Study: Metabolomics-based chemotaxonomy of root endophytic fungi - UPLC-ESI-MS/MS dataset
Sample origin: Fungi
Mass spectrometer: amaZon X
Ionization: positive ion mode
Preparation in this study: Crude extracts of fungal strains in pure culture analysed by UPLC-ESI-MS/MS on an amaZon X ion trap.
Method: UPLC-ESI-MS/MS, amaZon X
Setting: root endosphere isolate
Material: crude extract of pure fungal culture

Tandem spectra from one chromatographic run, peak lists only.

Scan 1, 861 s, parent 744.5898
[
433.1076|203
463.0423|110
539.1780|103
543.3011|383
544.2747|267
574.2728|96
601.3983|198
606.4907|100
607.2737|157
608.2101|172
609.2131|88
640.3059|103
662.4297|156
663.3676|901
664.3751|999
665.4025|230
671.3347|93
675.3847|396
676.4634|97
685.3749|110
699.3734|103
742.4382|88
]

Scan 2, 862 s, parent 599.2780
[
220.8034|155
311.1927|999
328.0846|171
342.0452|207
349.2093|193
358.0844|311
431.0845|281
483.0845|190
514.3032|177
519.1973|279
526.1478|207
529.2405|160
538.5537|154
552.3500|193
565.5234|329
570.3344|321
580.3223|283
581.3427|359
581.4837|182
582.3022|398
582.5737|511
597.2542|324
]

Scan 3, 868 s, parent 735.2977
[
310.9887|107
384.9540|199
386.1256|92
387.0446|104
450.8698|88
501.1973|761
502.1548|539
503.2499|84
519.1895|506
520.2043|403
605.2097|110
635.3021|182
636.3875|131
651.4229|92
653.3008|999
653.9479|241
654.3212|855
655.0768|180
655.4812|96
676.5417|122
691.3032|90
733.5712|348
]

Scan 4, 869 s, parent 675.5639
[
302.9906|429
349.9766|495
377.0532|445
388.9825|760
393.2125|531
411.0244|543
418.9923|885
511.9915|760
541.0994|999
542.0845|451
550.5220|418
570.4908|446
575.4149|615
613.4839|887
614.3660|455
617.3967|601
641.4380|457
645.3813|648
657.4162|461
658.8385|516
659.4318|685
673.4292|743
]

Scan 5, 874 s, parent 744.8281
[
607.3087|150
608.3204|44
662.8223|34
663.3823|999
664.3786|487
665.3635|105
]

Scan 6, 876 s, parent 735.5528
[
267.0530|59
293.0527|33
318.8984|47
369.2097|38
378.8663|61
391.1776|33
407.9594|68
454.3031|53
455.2118|60
456.1464|47
491.1785|60
636.1816|33
652.8565|33
653.1680|96
653.4914|79
654.3701|999
655.2722|420
655.5400|119
656.0544|43
663.4147|102
715.8378|36
733.4255|328
]

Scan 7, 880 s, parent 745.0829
[
607.2993|137
608.2102|54
608.4011|36
663.3696|999
664.3629|429
665.4095|211
]

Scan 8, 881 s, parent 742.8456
[
607.3436|124
608.2688|42
663.3726|999
664.3665|212
]

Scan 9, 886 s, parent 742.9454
[
607.3125|136
608.3780|51
663.3719|999
664.3362|391
]

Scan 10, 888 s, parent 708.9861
[
607.3521|280
608.3466|171
663.4098|999
664.3646|473
665.3707|65
]

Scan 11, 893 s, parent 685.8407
[
223.0224|453
239.9286|656
339.0841|386
378.1472|270
439.0236|564
513.1791|382
552.4296|582
556.4594|448
598.4919|822
600.3028|249
605.2720|450
615.3254|420
616.3258|367
619.4282|239
622.3352|450
623.0867|308
640.2713|979
654.5225|421
666.5770|530
667.3582|999
668.4335|693
670.5217|307
]

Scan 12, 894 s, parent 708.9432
[
607.3486|273
608.3478|145
609.3330|42
663.3792|999
664.3619|437
665.4014|58
]

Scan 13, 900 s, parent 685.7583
[
196.0532|350
282.9284|180
300.9279|222
307.0845|164
410.2722|216
418.3657|250
419.2410|188
429.1447|141
434.2717|145
447.1468|125
466.1469|236
480.1468|198
505.0525|126
516.1782|214
525.3972|141
580.2095|412
595.2796|119
616.3931|248
633.3342|393
640.5238|122
666.5771|999
668.4268|145
]

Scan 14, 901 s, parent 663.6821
[
327.0849|32
495.0921|220
496.0135|68
497.1723|44
551.2220|752
552.1554|315
553.1552|37
607.2850|999
608.2418|353
609.1943|47
644.6036|33
647.1123|44
]

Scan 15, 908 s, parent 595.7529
[
280.1464|232
282.3343|377
310.1659|691
311.2947|439
312.1490|328
340.8035|377
368.0218|334
416.3967|402
469.1776|311
477.1153|226
513.3656|264
537.4900|279
549.8240|500
551.3348|364
561.1472|706
563.3438|348
565.3475|439
575.4932|259
576.2731|241
578.4900|324
579.4074|999
579.8682|620
]

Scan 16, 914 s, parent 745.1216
[
486.2408|36
603.3998|33
607.3019|126
608.2486|31
663.3584|999
664.3514|609
665.3682|135
666.3818|40
677.1788|40
741.5220|51
742.3806|34
742.6182|63
743.5653|36
]

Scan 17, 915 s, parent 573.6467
[
257.0424|34
275.1827|70
278.1319|113
280.1440|45
330.0217|32
474.2110|50
527.3834|999
528.4030|370
529.5079|81
554.3969|85
555.4427|177
556.1806|39
556.4279|65
557.4606|36
]

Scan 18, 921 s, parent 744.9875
[
438.1467|37
463.0696|60
603.4701|52
607.2864|57
608.3970|104
609.3157|64
661.2119|46
663.3045|441
664.3885|999
665.3874|189
667.5076|38
687.2152|52
711.2742|40
726.4595|54
728.5256|32
742.5787|223
]

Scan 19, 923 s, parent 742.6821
[
513.2123|46
514.1688|69
607.2887|128
608.3195|75
662.8143|37
663.3656|999
664.3673|474
722.6409|32
740.4683|40
]

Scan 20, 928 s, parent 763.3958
[
280.9905|78
413.0166|156
413.1969|112
414.1558|121
415.1364|94
422.8675|111
529.1315|100
530.2278|597
531.3118|95
547.3209|217
547.9165|96
548.2484|168
549.2192|148
561.2095|72
562.2670|96
681.0325|122
681.4278|77
682.4071|999
683.3544|319
709.7600|96
721.0045|73
761.5734|91
]

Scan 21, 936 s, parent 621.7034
[
226.7710|106
296.1161|175
298.9592|139
310.9910|106
324.1471|109
339.0720|344
341.0849|215
360.0218|156
368.2091|204
393.1470|254
458.3344|359
475.0851|162
495.1776|105
496.1468|102
497.3685|232
539.0529|205
540.3033|115
553.1473|325
554.0844|999
558.1781|123
563.3661|258
574.9590|137
]

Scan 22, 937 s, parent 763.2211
[
227.9295|59
259.0219|44
376.7242|55
426.7727|44
482.4004|50
530.3364|84
531.1781|53
544.1155|49
546.3969|97
548.5244|64
562.2927|53
564.3967|49
641.8970|61
678.6315|56
681.5497|82
681.8235|120
682.3400|999
683.3774|165
704.0229|73
729.2720|52
746.5455|63
761.4227|59
]

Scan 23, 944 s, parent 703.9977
[
262.9863|212
284.9130|58
350.0373|68
418.9594|648
419.8989|88
420.0786|46
423.0367|36
569.2574|999
570.2285|268
571.3040|90
577.3501|51
578.3198|64
621.3229|266
622.2403|57
623.2252|99
646.4282|39
685.3698|50
698.5605|45
699.5347|51
701.2714|55
]

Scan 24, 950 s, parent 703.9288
[
232.0705|451
233.8968|187
300.9906|231
349.9876|778
367.9905|192
419.0139|999
419.9648|319
569.1184|428
569.3220|870
570.2211|373
576.4304|164
577.1744|653
578.1941|216
620.3306|192
621.3491|785
622.2896|416
623.5548|240
626.2415|215
659.3967|167
684.6192|215
685.4066|232
686.2839|451
]

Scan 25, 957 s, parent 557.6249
[
249.9855|34
278.1050|577
279.1217|116
280.1356|999
281.1178|314
341.1785|34
434.3341|52
450.6958|31
473.0201|36
493.0530|91
511.2992|39
523.1471|52
538.4865|72
539.2283|164
541.3691|33
]

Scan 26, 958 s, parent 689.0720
[
199.9097|103
280.0790|593
281.2023|101
292.1103|140
350.0258|242
406.0674|73
408.0387|999
409.0485|433
410.1509|103
429.1155|59
432.9592|66
463.0857|77
489.0630|72
500.2093|89
593.3031|66
605.2441|57
606.2482|58
607.2095|76
608.2125|211
609.2457|75
671.4838|170
687.3596|60
]

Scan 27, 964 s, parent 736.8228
[
259.0522|160
276.1196|175
277.0789|97
280.1773|122
376.0938|69
456.1939|398
474.2033|138
480.2582|188
498.2062|76
510.4254|83
538.3978|999
539.3986|330
540.4288|97
556.4404|931
557.4585|257
558.4236|326
559.4262|130
574.4164|359
575.4086|166
615.4073|66
654.3049|83
720.5960|76
]

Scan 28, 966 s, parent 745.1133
[
389.8698|50
463.1331|35
464.9395|32
543.3447|43
599.1468|40
607.2954|157
608.3838|152
662.1469|33
662.3361|94
663.0528|75
663.3778|813
664.4006|999
665.3311|368
666.3400|53
685.2828|43
725.4976|51
728.6069|46
740.7122|85
741.3884|83
742.6202|79
742.9061|49
743.5682|59
]

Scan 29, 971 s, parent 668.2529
[
586.3368|400
587.3497|999
588.3597|255
]

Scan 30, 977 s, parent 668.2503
[
557.3528|49
586.3224|335
587.2931|999
588.3108|284
]

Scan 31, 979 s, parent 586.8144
[
202.9281|37
296.1157|55
372.1155|30
420.0228|38
432.1486|42
433.0843|58
474.1499|826
474.9892|57
475.2469|125
476.0479|35
476.2639|31
503.1719|30
527.4642|584
528.3383|152
528.5436|38
530.2310|999
531.2744|413
532.1163|31
541.3906|40
567.3787|32
]

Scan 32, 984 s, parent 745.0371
[
264.9907|36
447.0880|49
463.1478|59
466.2100|40
543.4233|62
587.2096|32
607.3268|49
608.2124|66
609.2655|37
661.8511|33
662.3558|54
663.3588|421
664.3725|999
665.3788|232
666.3331|30
666.5682|40
699.6165|47
727.5485|64
728.5449|67
]

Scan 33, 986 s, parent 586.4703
[
224.9284|100
226.0221|101
276.1223|92
282.0843|90
294.0219|101
311.0532|160
315.0531|216
340.0846|118
343.0529|110
433.1310|125
472.2718|207
474.1286|873
475.1807|114
476.1272|146
527.4305|386
530.1826|999
531.2056|382
541.3831|289
554.3030|131
558.3970|118
568.4666|272
569.1789|146
]

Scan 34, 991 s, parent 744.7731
[
321.1469|38
411.0956|61
463.3381|38
486.1779|35
494.3658|50
494.9908|40
599.3354|45
607.1628|48
607.3351|37
608.2789|230
609.2874|78
631.0844|37
661.1469|44
663.3501|774
663.9090|151
664.3994|999
665.3793|232
666.3344|56
686.5532|57
727.5331|180
728.4276|49
743.1830|41
]

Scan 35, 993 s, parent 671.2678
[
403.0262|160
488.1836|135
506.3062|107
541.4795|122
545.2726|188
555.1254|182
556.3440|147
567.3309|999
568.2797|328
569.1101|96
585.3841|749
586.2844|96
603.2882|141
611.2396|111
611.4276|125
612.3531|395
626.6568|126
627.4317|817
628.1804|116
628.5323|179
652.4444|202
669.2925|490
]

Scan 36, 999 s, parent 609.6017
[
199.9595|153
233.9887|46
255.0530|100
298.2670|32
311.2092|215
314.2622|317
326.0823|45
331.0535|156
332.1476|383
356.2096|85
365.1469|283
366.9650|81
374.0842|188
381.1464|79
422.2077|42
438.2404|124
493.1793|139
496.0527|145
551.3342|131
567.3873|999
592.3969|108
]

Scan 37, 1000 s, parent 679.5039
[
206.0843|519
271.0720|694
364.0842|341
384.2090|400
399.2094|350
405.0558|929
425.0605|999
426.0232|531
453.0933|364
475.0843|302
567.3999|625
585.3342|461
591.5801|294
596.3070|352
617.6783|559
620.3090|312
622.3082|454
650.5221|452
661.3014|425
662.5041|480
677.2631|709
677.5295|347
]

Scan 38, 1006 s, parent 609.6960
[
286.9319|247
315.9292|243
326.3033|228
424.0978|499
438.2405|348
443.0219|205
448.1790|363
451.3119|398
465.3032|235
482.1170|270
496.1780|289
508.9610|275
522.3029|293
527.4181|218
563.3342|368
566.8420|203
567.2311|999
576.3036|239
590.2841|510
590.4492|234
591.2853|962
593.2694|226
]

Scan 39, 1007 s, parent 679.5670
[
226.8076|257
255.0864|322
309.1161|258
334.9720|269
415.1779|326
425.1028|739
426.1918|345
453.1097|259
479.0967|875
537.3978|410
591.6154|360
596.2281|799
597.5299|279
617.4725|904
617.6136|314
621.0225|288
635.6010|291
651.4586|350
660.4757|443
661.5610|999
662.5145|813
677.4704|587
]

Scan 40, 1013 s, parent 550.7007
[
178.9906|90
208.8966|81
254.0840|94
298.2192|213
338.2718|138
349.2093|73
352.2717|248
376.1690|386
377.1165|120
378.2655|178
380.2715|116
392.1189|79
394.2608|999
395.2386|359
407.1468|209
486.4673|104
494.4284|94
510.3033|223
532.3326|284
533.2751|299
533.5068|88
534.8354|73
]

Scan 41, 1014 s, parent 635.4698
[
226.9279|464
290.9907|372
309.1159|331
323.2405|496
349.2094|268
356.1156|328
377.2094|460
382.1774|271
403.1782|534
490.2719|487
495.1469|276
520.4285|350
523.0215|393
552.1420|524
554.0662|449
595.2725|461
616.4311|327
616.7153|288
617.3318|588
617.6088|680
618.4933|969
633.3381|999
]

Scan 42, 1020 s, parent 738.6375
[
259.1175|236
265.1413|34
276.0996|462
277.1185|90
294.1432|62
300.1880|86
396.1419|93
558.4487|999
559.4419|266
560.3726|215
560.6812|32
561.3427|52
576.4012|378
577.3260|66
577.6300|50
691.2615|30
692.5869|38
]

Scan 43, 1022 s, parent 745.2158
[
431.9596|353
441.2413|173
447.0173|411
448.9905|168
462.9990|190
465.0836|160
487.1039|317
490.6801|218
547.1974|182
551.3924|280
602.4626|287
602.6572|310
603.5206|443
604.4832|329
662.5533|166
663.2572|403
663.4512|490
664.3440|999
726.6583|300
727.5417|677
727.7017|278
728.5732|904
]

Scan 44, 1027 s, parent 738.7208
[
259.1049|168
261.0537|32
276.1271|389
277.1239|84
300.1417|81
396.1590|92
456.1494|50
546.4181|30
558.4139|999
559.3591|243
559.5602|55
560.4230|140
561.3936|55
576.3849|317
577.2987|75
577.4939|35
655.3970|43
]

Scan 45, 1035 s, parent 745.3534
[
276.9612|460
372.0221|250
447.1160|370
460.0529|363
513.0842|324
537.3342|175
587.4905|410
602.5028|379
603.4021|999
604.4905|461
607.3339|176
609.3034|168
645.3038|210
663.4630|290
664.1468|222
664.8967|230
665.5863|182
720.8045|294
725.5854|222
727.4968|662
742.3347|384
743.3525|361
]

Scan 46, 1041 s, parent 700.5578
[
195.9281|34
282.0529|32
282.3079|44
401.1529|50
406.2410|36
430.9607|57
454.0840|31
487.0533|70
602.5262|46
634.5388|144
646.5903|95
655.3657|51
663.6168|32
664.5547|231
664.7870|55
674.3038|35
680.3682|54
681.6771|63
682.0380|31
682.6025|999
683.5784|475
684.1483|92
]

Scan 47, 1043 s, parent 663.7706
[
237.8971|34
424.8030|42
456.8032|66
462.2721|30
495.0776|185
496.0839|56
496.3645|70
496.9904|45
549.6522|38
551.1541|470
552.2064|91
553.2082|73
607.2920|999
607.8343|54
608.3625|170
645.5220|61
646.7111|43
647.3830|41
648.2670|54
]

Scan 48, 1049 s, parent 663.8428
[
305.3367|145
478.2093|69
494.9673|55
495.1496|65
496.0839|34
497.0727|50
509.0843|62
523.3655|37
551.1688|488
551.7097|72
552.2064|387
553.2419|52
572.0985|41
582.6155|38
585.4931|50
607.3018|999
607.8185|38
608.1663|66
608.3753|188
645.4224|110
647.3661|36
662.1163|87
]

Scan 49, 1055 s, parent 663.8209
[
478.9599|36
495.2541|311
495.8051|56
496.3362|88
497.3029|46
543.2076|104
551.1249|528
551.5972|72
552.1948|430
553.3184|182
589.4297|63
606.6780|48
607.2441|999
607.3523|246
608.2391|294
611.3975|97
631.9589|34
648.1160|45
658.6793|54
]
